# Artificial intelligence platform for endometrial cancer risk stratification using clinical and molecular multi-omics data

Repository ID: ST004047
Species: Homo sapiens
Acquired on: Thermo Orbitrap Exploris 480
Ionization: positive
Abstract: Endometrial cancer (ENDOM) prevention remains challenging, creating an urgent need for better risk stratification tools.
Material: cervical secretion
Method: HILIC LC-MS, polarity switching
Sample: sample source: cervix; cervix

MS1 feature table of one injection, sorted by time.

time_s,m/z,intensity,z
133,284.332,3.5e6,-
133,426.358,1.5e6,-
133,340.259,1.4e6,-
133,718.575,1.3e6,-
133,97.040,1.2e6,-
133,75.100,1.2e6,-
133,84.397,8.2e5,-
134,744.553,1.8e6,-
134,754.536,1.2e6,-
134,858.602,7.5e5,-
135,730.538,2.3e6,1
135,601.519,5.9e5,-
135,280.264,2.4e6,-
135,316.285,2.3e6,-
135,298.274,1.3e6,-
135,798.535,6.4e5,-
135,180.175,5.4e5,-
136,592.419,1.8e6,3
136,575.502,5.7e5,-
136,279.232,5.0e5,-
136,770.510,4.0e5,-
137,652.411,3.7e6,1
137,362.151,7.2e5,-
137,568.401,6.8e5,-
137,298.098,5.5e5,-
137,235.119,4.5e6,1
137,734.565,1.2e6,-
137,627.534,6.3e5,-
138,361.992,8.3e5,-
138,334.275,5.9e5,-
138,252.110,5.9e5,-
138,198.185,5.2e5,-
139,112.896,1.6e6,-
139,114.893,6.0e5,-
139,333.334,6.0e5,-
139,277.216,5.1e5,-
139,244.191,4.5e5,-
139,112.051,4.4e5,-
139,737.436,3.7e5,-
139,635.385,5.9e5,-
139,735.571,3.8e5,-
139,145.076,3.5e5,-
139,128.082,3.3e5,-
140,258.280,2.3e6,1
140,238.165,1.2e6,-
140,506.288,5.6e5,-
140,801.583,4.0e5,-
140,456.289,3.4e5,-
141,880.114,1.0e6,-
141,284.295,6.4e5,-
141,704.522,4.4e5,-
142,173.092,5.0e5,-
142,799.566,4.1e5,-
142,666.465,3.4e5,-
143,110.071,2.3e6,-
143,814.560,7.3e5,1
143,554.364,5.5e5,-
143,353.352,4.5e5,-
143,82.945,3.9e5,-
143,319.282,2.2e6,-
143,302.306,1.4e6,1
143,96.922,8.8e5,-
143,706.538,6.5e5,-
143,242.285,6.3e5,-
143,666.130,5.7e5,-
143,134.097,5.6e5,-
143,113.046,5.5e5,-
143,663.454,3.6e5,-
143,568.735,3.4e5,-
143,115.050,3.2e5,-
144,879.612,8.3e5,-
144,593.089,7.2e5,-
144,317.056,5.4e5,-
144,521.420,3.4e5,-
144,80.948,8.2e5,-
144,716.063,4.2e5,-
144,881.117,4.0e5,-
144,147.055,4.0e5,-
145,230.275,1.1e6,-
145,200.237,6.9e5,-
145,260.054,4.0e5,-
145,285.047,3.5e5,-
145,229.266,3.3e5,-
146,248.238,6.3e5,-
146,138.049,5.0e5,-
146,774.562,4.0e5,-
146,865.597,5.8e5,1
146,154.098,4.5e5,-
146,304.263,4.4e5,-
146,96.045,4.3e5,-
147,212.165,6.6e5,-
147,212.118,5.5e5,-
147,780.458,4.0e5,-
148,186.076,1.3e6,-
148,772.552,1.2e6,1
148,151.062,1.1e6,-
148,346.018,8.3e5,-
148,312.326,3.9e5,-
148,698.443,3.2e5,-
149,788.544,2.0e6,1
